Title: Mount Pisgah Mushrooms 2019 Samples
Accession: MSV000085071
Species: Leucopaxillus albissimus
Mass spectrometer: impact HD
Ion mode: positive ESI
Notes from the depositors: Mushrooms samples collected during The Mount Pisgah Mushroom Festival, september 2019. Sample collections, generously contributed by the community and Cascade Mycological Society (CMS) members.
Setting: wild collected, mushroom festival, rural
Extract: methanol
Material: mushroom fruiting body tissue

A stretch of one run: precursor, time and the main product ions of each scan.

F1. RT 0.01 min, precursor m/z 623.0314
289.929;6.4
331.944;10.8
351.949;6.5
393.964;19.0
413.971;16.6
415.965;14.1
455.982;14.7
457.977;4.9
475.988;21.7
477.984;36.2
540.003;99.3
541.005;9.9
558.016;28.8
623.032;100.0

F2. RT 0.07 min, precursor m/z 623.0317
289.930;5.0
331.944;10.5
351.952;6.8
393.963;19.1
413.968;12.8
415.966;9.7
455.983;13.3
457.979;5.8
475.988;20.5
477.986;34.9
540.004;83.6
541.008;8.2
558.013;29.5
623.032;100.0

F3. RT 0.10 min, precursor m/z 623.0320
289.932;5.9
331.943;10.4
351.950;7.3
393.963;20.5
413.970;11.8
415.966;11.8
455.980;17.2
457.978;4.2
475.988;15.5
477.985;32.9
540.003;81.5
541.005;8.4
558.015;28.5
623.031;100.0

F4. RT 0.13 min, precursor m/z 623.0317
269.922;5.1
291.926;5.2
331.942;11.1
351.950;8.0
393.962;16.4
413.969;11.8
415.963;9.8
455.982;17.2
475.991;17.8
477.985;31.8
540.003;91.3
541.005;7.2
558.015;25.4
623.031;100.0

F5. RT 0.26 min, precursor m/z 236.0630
148.988;56.4
162.020;100.0
162.090;6.3
163.022;5.3
177.045;50.7
236.063;14.8

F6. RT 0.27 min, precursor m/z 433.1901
148.988;46.5
162.021;7.5
177.045;19.6
192.070;5.4
236.063;100.0
237.066;13.3
238.062;7.2

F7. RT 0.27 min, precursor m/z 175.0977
70.033;100.0
71.034;5.0
84.050;62.5
88.045;8.1
116.043;19.4
130.071;22.4
130.098;8.3
158.070;6.4
175.096;4.7

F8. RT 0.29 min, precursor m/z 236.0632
102.062;4.8
103.010;11.8
148.987;23.2
162.021;38.3
162.090;100.0
163.094;6.5
177.046;13.7
236.063;5.1

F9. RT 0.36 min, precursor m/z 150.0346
60.977;31.6
73.991;9.0
76.044;21.6
84.014;32.5
84.998;7.4
86.996;19.1
102.026;11.4
104.023;6.2
107.006;9.7
110.007;45.5
128.019;6.7
133.007;17.3
134.019;7.3
135.005;100.0

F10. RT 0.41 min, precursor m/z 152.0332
82.009;4.3
107.007;4.8
110.007;31.2
135.005;100.0
136.006;4.4
152.033;21.4

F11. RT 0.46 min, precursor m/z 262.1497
84.998;100.0
86.066;12.9
131.032;4.3
132.076;4.1
144.078;15.8
145.025;11.7
182.098;5.2
185.060;4.2
200.109;18.8
262.149;30.9

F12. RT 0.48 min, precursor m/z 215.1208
70.033;31.1
72.049;38.5
84.050;9.4
100.047;14.0
116.044;100.0
125.045;5.4
138.077;4.8
168.054;4.4
182.071;4.5

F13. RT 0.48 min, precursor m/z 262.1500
84.998;100.0
95.031;18.5
120.030;7.8
131.032;8.3
144.078;9.3
145.027;13.9
154.111;12.0
166.040;10.2
182.098;9.1
200.108;27.9
231.134;7.7
235.126;8.6
249.143;8.6
262.150;28.3

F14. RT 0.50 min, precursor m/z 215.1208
70.033;50.9
72.049;47.7
84.050;15.4
100.047;20.7
116.044;100.0
117.047;5.4
127.006;7.0
168.054;7.6

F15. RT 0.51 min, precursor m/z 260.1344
73.991;21.0
84.998;21.6
95.031;48.1
109.048;22.4
120.029;26.1
139.025;22.4
154.110;54.5
166.038;38.3
187.077;31.7
188.085;31.9
198.103;24.0
231.132;35.4
235.128;41.8
249.143;100.0

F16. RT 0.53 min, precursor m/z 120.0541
77.007;52.6
78.011;6.2
91.024;48.4
92.028;5.8
95.020;24.6
102.018;7.2
103.026;100.0
104.029;15.8
105.016;33.8
118.037;10.4
120.054;18.3

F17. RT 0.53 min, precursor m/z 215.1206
70.033;39.2
72.048;33.0
86.066;5.3
100.047;22.0
116.043;100.0
168.053;7.6

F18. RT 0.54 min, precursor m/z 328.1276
103.026;6.3
120.054;100.0
121.057;6.6
131.023;5.6
132.055;20.7
161.046;4.5
166.064;39.7
178.065;4.3
246.096;6.0
264.108;22.6
292.104;14.4
310.116;9.1

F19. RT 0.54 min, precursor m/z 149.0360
77.007;25.8
79.023;20.5
84.014;5.5
91.024;17.0
93.039;4.3
95.019;18.8
103.026;100.0
104.030;9.1
105.017;27.0
107.022;5.5

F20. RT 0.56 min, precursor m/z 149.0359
77.007;51.0
79.023;29.7
84.014;7.8
91.024;28.5
93.039;9.8
95.020;28.8
102.019;7.3
103.026;100.0
104.030;4.4
105.016;42.2

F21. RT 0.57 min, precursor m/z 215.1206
70.033;29.2
72.049;27.2
73.053;4.1
84.929;7.3
100.047;13.8
116.043;100.0
168.054;7.0

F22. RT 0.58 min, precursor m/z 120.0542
77.007;51.5
91.024;44.6
92.029;8.3
93.039;4.3
95.020;23.2
102.019;11.2
103.026;100.0
104.029;7.6
105.017;22.5
118.038;11.6
120.054;16.3

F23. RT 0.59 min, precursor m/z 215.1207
70.032;34.9
72.049;34.3
100.047;15.9
116.044;100.0
117.047;4.6
168.054;5.5

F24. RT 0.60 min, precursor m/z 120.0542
77.008;84.9
78.010;5.5
91.025;49.5
92.030;8.4
93.040;8.6
95.019;29.1
96.022;4.8
102.015;7.2
103.026;100.0
104.031;8.1
105.016;46.5
105.040;5.4
118.038;8.9
120.054;22.0

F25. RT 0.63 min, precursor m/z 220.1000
69.995;21.6
85.037;13.2
86.066;27.7
90.026;50.7
95.020;36.5
96.050;19.1
97.995;77.7
113.033;13.6
124.050;100.0
132.076;19.4
142.062;46.0
146.046;33.7
184.076;38.7
202.088;36.8

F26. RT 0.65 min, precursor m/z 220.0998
69.996;11.4
85.034;9.6
90.025;26.3
95.019;32.4
96.052;8.4
97.995;41.4
113.033;10.0
116.008;7.2
120.055;7.7
124.049;100.0
142.062;18.8
146.044;21.9
184.076;19.8
202.087;21.4

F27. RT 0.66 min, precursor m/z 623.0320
289.930;4.9
331.941;7.0
351.948;6.6
353.944;3.8
393.962;14.2
413.969;10.2
415.962;10.6
455.981;15.6
475.988;14.6
477.983;27.0
540.004;81.0
541.005;9.7
558.015;27.3
623.032;100.0

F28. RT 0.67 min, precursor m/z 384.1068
136.038;11.8
162.055;20.7
188.036;13.4
192.032;14.1
206.048;12.0
234.045;14.5
252.057;100.0
253.059;12.6

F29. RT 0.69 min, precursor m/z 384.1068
136.037;12.4
162.055;22.9
188.037;15.2
192.032;14.2
206.049;11.5
234.045;17.7
252.057;100.0
253.059;11.3

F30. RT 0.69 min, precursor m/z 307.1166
95.031;5.7
145.052;100.0
146.056;8.1
157.053;14.5
158.060;6.3
169.054;7.1
185.078;5.1
187.066;59.7
188.070;5.8
211.069;5.3
217.079;5.5
271.092;9.4
289.106;7.8
307.116;7.3

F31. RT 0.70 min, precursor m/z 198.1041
68.018;5.0
91.024;100.0
92.028;10.4
95.031;79.3
107.022;10.3
109.039;4.7
111.028;4.8
119.022;38.9
120.028;8.6
121.003;11.8
136.051;61.0
137.035;66.3
138.038;8.6
154.112;6.2

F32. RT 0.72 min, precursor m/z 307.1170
84.998;7.7
105.041;8.0
145.052;100.0
146.054;9.0
157.053;18.5
158.061;7.2
187.066;65.9
188.070;6.8
211.068;7.9
217.078;6.8
232.139;9.5
271.093;7.3
289.106;7.5
307.116;6.0

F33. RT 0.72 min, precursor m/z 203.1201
82.021;4.5
86.065;6.7
91.024;5.7
95.018;5.6
103.030;7.0
105.041;100.0
122.065;5.2
127.011;5.1
128.024;31.2
129.026;8.4
145.053;24.0
146.039;14.8
157.052;37.2
185.051;9.4

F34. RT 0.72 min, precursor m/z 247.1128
69.997;16.4
86.066;90.0
88.008;31.4
97.996;12.7
105.041;25.7
109.996;40.3
113.080;66.5
132.077;42.3
141.078;100.0
142.080;13.5
166.062;12.2
185.048;35.0
201.085;19.8
201.104;17.2

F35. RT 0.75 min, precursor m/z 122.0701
77.007;57.5
79.023;41.7
95.020;22.5
103.026;75.6
104.030;7.9
105.017;41.3
105.042;100.0
106.045;12.6

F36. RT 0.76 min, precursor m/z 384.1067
136.037;14.5
162.055;24.3
188.036;15.0
192.032;16.2
206.048;11.7
234.045;15.8
252.057;100.0
253.060;10.0

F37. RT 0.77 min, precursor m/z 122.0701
77.007;55.9
79.023;33.7
95.020;24.7
103.026;62.7
104.030;7.8
105.017;36.9
105.042;100.0
106.045;10.8

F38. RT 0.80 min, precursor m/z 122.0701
77.007;58.8
78.007;5.6
79.021;26.8
80.026;6.4
95.020;18.6
103.026;75.0
104.031;8.1
105.017;34.2
105.042;100.0
106.045;10.3

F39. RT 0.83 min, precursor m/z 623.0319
289.929;4.2
331.943;10.8
351.950;5.7
393.961;15.2
413.969;9.9
415.966;8.9
455.982;13.7
457.975;6.1
475.988;17.5
477.985;30.3
540.003;81.8
541.005;10.4
558.015;24.4
623.031;100.0

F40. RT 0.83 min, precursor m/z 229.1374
69.037;13.4
70.033;32.2
84.998;35.1
86.066;69.9
116.043;100.0
127.006;5.7

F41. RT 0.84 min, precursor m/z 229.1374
69.037;9.2
70.033;32.9
84.998;5.5
86.066;65.9
116.043;100.0

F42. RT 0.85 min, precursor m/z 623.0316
287.933;5.1
289.930;5.9
331.943;9.5
393.962;17.3
413.970;11.8
415.965;14.3
455.983;15.2
457.977;8.7
475.989;15.3
477.986;33.5
540.003;90.5
541.006;10.0
558.014;32.5
623.031;100.0

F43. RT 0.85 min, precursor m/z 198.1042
77.007;5.3
79.023;5.3
91.024;4.7
93.016;7.4
95.032;100.0
97.010;11.3
111.028;6.4
121.014;12.0
139.025;11.8
154.109;9.5

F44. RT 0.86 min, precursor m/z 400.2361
95.031;40.2
113.043;6.0
116.043;5.2
279.156;32.2
280.160;7.6
297.167;100.0
298.172;21.7
338.232;14.5
356.244;38.1
357.253;7.7

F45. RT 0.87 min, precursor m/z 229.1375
69.037;7.6
70.032;31.0
86.066;59.7
116.044;100.0

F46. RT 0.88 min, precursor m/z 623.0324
289.932;6.4
331.943;9.5
351.950;7.3
393.962;20.8
413.970;10.5
415.969;10.6
455.984;17.9
475.988;18.1
477.984;29.2
540.003;87.2
541.008;9.3
558.013;28.5
623.032;100.0

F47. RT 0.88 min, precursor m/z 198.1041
91.025;4.3
93.014;14.4
95.031;100.0
95.059;4.3
97.011;16.7
105.042;4.1
120.055;7.5
121.013;45.7
122.016;6.3
129.029;5.6
137.072;4.9
139.026;20.4
176.960;4.8
198.104;5.2

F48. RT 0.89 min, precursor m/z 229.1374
69.037;5.0
70.033;35.2
72.049;4.3
86.066;68.4
116.044;100.0
127.007;5.6
145.052;6.5

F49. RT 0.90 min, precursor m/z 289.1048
95.031;9.2
105.041;5.5
127.006;4.0
145.052;29.6
156.057;27.6
167.052;5.9
168.059;100.0
169.062;10.6
183.071;28.6
184.071;5.1
185.086;23.3
209.089;5.1
211.069;9.3
225.083;5.5

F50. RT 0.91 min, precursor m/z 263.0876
86.065;23.6
105.039;9.0
118.060;48.6
119.063;9.4
128.023;15.6
129.029;9.5
145.052;48.1
146.034;21.9
157.053;24.9
158.058;11.1
171.033;18.7
184.044;29.8
185.050;100.0
213.045;9.0

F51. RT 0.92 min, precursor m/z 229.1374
70.032;29.5
86.066;52.3
116.044;100.0
128.022;4.8
145.053;30.0
146.056;4.5

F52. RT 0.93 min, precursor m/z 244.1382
83.018;13.6
84.998;100.0
125.998;11.7
128.025;5.2
141.025;8.6
144.078;9.8
145.051;33.0
146.040;4.5
185.061;10.7
244.139;5.7

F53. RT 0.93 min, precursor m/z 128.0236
73.983;28.5
74.991;100.0
75.988;8.7
77.007;46.4
95.021;8.1
100.001;7.1
101.010;62.0
102.006;43.3
103.009;5.2
105.017;19.6
119.022;21.5
120.018;6.9
128.024;56.2

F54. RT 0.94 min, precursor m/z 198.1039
93.014;5.4
95.030;100.0
108.018;5.0
121.017;12.1
128.024;9.9
139.024;9.0
141.024;7.5
146.038;7.4
154.062;7.9
154.109;9.7
157.054;32.0
183.068;8.1

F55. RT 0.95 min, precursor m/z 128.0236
73.983;22.6
74.991;100.0
75.990;8.1
77.007;45.8
87.987;4.2
95.019;10.6
100.001;7.3
101.010;48.2
102.005;42.2
105.016;25.6
119.023;21.0
120.019;9.4
128.023;62.0

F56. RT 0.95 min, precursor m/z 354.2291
95.031;37.9
139.087;5.1
145.052;7.9
167.059;7.3
249.052;4.8
251.160;100.0
252.163;15.0
310.236;35.1
311.240;7.3

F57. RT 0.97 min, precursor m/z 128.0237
73.983;18.5
74.991;100.0
77.007;36.6
95.019;10.8
101.010;43.3
102.007;30.2
103.009;5.4
105.016;13.5
119.023;13.7
120.019;7.6
128.023;56.3

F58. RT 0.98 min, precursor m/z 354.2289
95.031;38.0
145.051;5.1
167.060;9.0
249.053;16.0
251.160;100.0
252.162;16.8
310.237;30.6
311.240;5.8

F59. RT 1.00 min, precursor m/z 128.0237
72.975;4.4
73.984;19.2
74.991;100.0
75.990;5.7
77.006;44.6
78.010;5.5
95.020;25.8
101.009;45.9
102.005;35.0
105.016;19.1
119.021;22.0
120.022;8.1
128.024;58.9

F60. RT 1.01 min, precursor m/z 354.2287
95.031;23.8
145.052;5.1
251.159;100.0
252.162;9.2
267.154;4.5
310.236;27.4

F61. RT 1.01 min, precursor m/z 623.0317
289.929;8.9
331.944;8.9
351.951;7.0
393.963;17.7
413.969;11.5
415.962;8.1
455.982;16.7
457.975;5.2
475.989;19.7
477.985;34.8
540.004;88.0
541.007;8.3
558.016;28.2
623.033;100.0

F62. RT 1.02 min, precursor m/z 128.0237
73.983;22.9
74.991;100.0
75.992;10.4
77.007;36.5
78.013;5.4
95.018;5.6
97.985;4.7
98.990;4.0
101.010;58.5
102.006;35.8
105.016;13.1
119.023;12.8
120.017;11.8
128.024;73.5

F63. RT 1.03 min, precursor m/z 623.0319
289.928;5.3
331.944;7.6
351.951;6.3
393.963;16.1
413.968;8.8
415.968;10.4
455.983;13.2
457.980;6.0
475.986;17.9
477.985;30.9
540.003;83.0
541.005;9.2
558.013;25.1
623.032;100.0

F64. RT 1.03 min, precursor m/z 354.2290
95.031;37.1
144.057;7.7
145.053;9.3
251.159;100.0
252.163;13.3
267.159;4.2
310.236;37.5

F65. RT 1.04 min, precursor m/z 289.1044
145.051;4.0
156.058;31.0
158.038;4.4
167.050;7.3
168.059;100.0
169.063;10.8
183.071;22.9
185.087;26.4
209.088;4.8
211.068;7.4
227.100;4.3

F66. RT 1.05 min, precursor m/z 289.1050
156.058;31.5
158.038;4.1
167.051;5.4
168.059;100.0
169.062;11.6
183.071;25.3
184.075;4.1
185.087;26.1
209.089;5.1
211.068;8.5
227.101;4.5

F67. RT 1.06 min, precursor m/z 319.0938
86.066;7.0
124.974;18.3
144.057;100.0
145.058;5.1
184.052;54.0

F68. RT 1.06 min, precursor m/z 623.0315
289.931;5.2
331.943;8.1
351.951;5.0
393.963;18.3
413.970;11.9
415.963;11.9
455.984;12.9
457.978;4.8
475.990;14.5
477.985;27.6
540.004;83.9
541.010;9.5
558.015;29.1
623.031;100.0

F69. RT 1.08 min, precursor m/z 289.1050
145.052;6.4
156.057;33.4
167.051;5.0
168.059;100.0
169.062;11.4
183.071;22.8
185.087;25.0
209.090;4.3
211.068;8.7
227.099;4.9

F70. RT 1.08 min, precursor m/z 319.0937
86.066;8.6
124.973;18.6
144.057;100.0
145.059;5.9
161.084;4.4
184.053;52.5

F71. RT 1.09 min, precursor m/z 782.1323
144.057;100.0
145.061;14.5
161.085;18.5
622.028;18.2

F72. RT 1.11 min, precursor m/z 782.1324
144.056;100.0
145.060;9.6
161.085;16.5
622.028;17.0

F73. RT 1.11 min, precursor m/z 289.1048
143.050;4.4
144.057;10.4
145.051;8.0
156.058;26.5
158.037;4.3
167.051;8.7
168.059;100.0
169.061;8.3
183.071;24.1
185.086;27.5
186.088;5.2
209.088;6.9
211.069;7.4
225.082;4.8

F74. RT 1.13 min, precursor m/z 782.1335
144.057;100.0
145.060;13.1
161.085;19.7
622.029;18.1

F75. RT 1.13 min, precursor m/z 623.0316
289.929;4.2
331.942;8.4
351.949;7.7
393.963;16.1
413.969;12.9
415.966;7.6
455.981;13.2
475.990;14.9
477.985;32.7
540.004;83.8
541.003;7.5
558.014;24.2
623.032;100.0

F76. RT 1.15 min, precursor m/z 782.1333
144.057;100.0
145.060;12.1
161.085;17.2
622.028;17.4

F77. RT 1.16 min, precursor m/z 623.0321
289.928;4.7
331.943;9.3
351.950;6.7
353.948;4.2
393.963;19.7
413.971;9.6
415.964;11.6
455.980;13.2
475.989;17.2
477.986;32.5
540.003;88.1
541.006;8.8
558.015;27.7
623.031;100.0

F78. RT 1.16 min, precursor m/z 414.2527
95.031;35.7
96.033;4.6
144.057;13.0
145.053;4.7
237.146;8.4
279.156;42.6
280.162;5.9
293.173;8.7
309.104;4.3
311.185;100.0
312.187;27.2
313.183;4.3
338.232;20.7
370.261;31.0

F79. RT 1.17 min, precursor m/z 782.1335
144.057;100.0
145.060;12.2
161.084;18.8
622.028;16.5

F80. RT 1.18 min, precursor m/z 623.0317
289.932;5.1
331.941;7.9
351.950;6.1
393.962;18.4
413.970;10.2
415.965;9.6
455.980;17.1
475.991;21.0
477.984;36.7
478.986;6.0
540.003;93.2
541.005;8.7
558.015;26.1
623.031;100.0

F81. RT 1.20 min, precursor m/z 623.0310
289.928;6.2
331.943;10.9
351.951;7.0
393.962;20.0
413.968;12.3
415.966;11.9
455.983;19.8
457.978;7.6
475.990;20.8
477.986;37.2
540.002;98.0
541.005;8.5
558.014;30.7
623.032;100.0

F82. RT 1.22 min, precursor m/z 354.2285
95.031;33.3
110.046;5.7
141.029;4.5
144.057;8.3
145.054;7.3
167.057;9.1
186.085;5.2
191.132;4.5
207.130;9.4
208.137;5.1
251.159;100.0
252.166;11.1
267.157;4.7
310.236;36.1

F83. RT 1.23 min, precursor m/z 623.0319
289.930;5.7
331.943;12.1
351.951;9.7
393.962;21.7
413.966;15.8
415.967;13.0
455.982;20.4
457.977;5.3
475.988;21.5
477.985;42.0
540.003;96.5
541.009;8.1
558.015;34.6
623.031;100.0

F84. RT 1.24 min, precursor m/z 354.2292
95.031;28.2
144.057;4.7
167.059;8.3
191.134;6.1
251.159;100.0
252.164;14.1
310.237;32.1

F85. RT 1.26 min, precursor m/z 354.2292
95.031;32.0
141.022;4.2
144.055;8.7
167.059;8.2
207.131;6.7
251.103;4.1
251.160;100.0
252.163;18.5
267.154;4.3
295.151;5.0
310.236;23.0
311.240;7.0

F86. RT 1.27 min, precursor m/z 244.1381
83.018;13.8
84.997;100.0
101.035;5.3
125.997;13.5
141.022;21.4
144.057;45.7
145.053;9.6
152.996;5.1
156.055;9.2
167.054;7.3
168.057;18.3
185.061;17.7
192.984;6.5

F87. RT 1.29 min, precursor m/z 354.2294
95.031;35.1
144.058;5.2
191.136;4.6
207.130;4.8
251.160;100.0
252.164;11.3
267.154;5.5
310.235;28.6
311.239;6.3

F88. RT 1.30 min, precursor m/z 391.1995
86.065;8.1
116.044;15.6
144.054;8.3
145.053;6.9
164.086;9.9
185.076;7.1
212.111;13.5
230.122;100.0
231.125;13.9
248.133;8.3
307.153;31.3
308.157;7.1
309.168;6.4
355.175;19.3

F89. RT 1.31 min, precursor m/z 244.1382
83.017;20.8
84.998;100.0
86.003;5.0
125.998;7.4
144.056;16.4
144.078;11.5
145.053;8.6
185.060;14.2
187.078;8.1

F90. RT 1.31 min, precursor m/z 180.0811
91.024;8.9
93.041;4.1
103.026;40.9
120.054;100.0
121.039;10.8
121.057;6.6

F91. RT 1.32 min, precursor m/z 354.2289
95.031;30.1
167.060;7.2
207.132;13.0
251.160;100.0
252.163;13.3
310.236;40.7
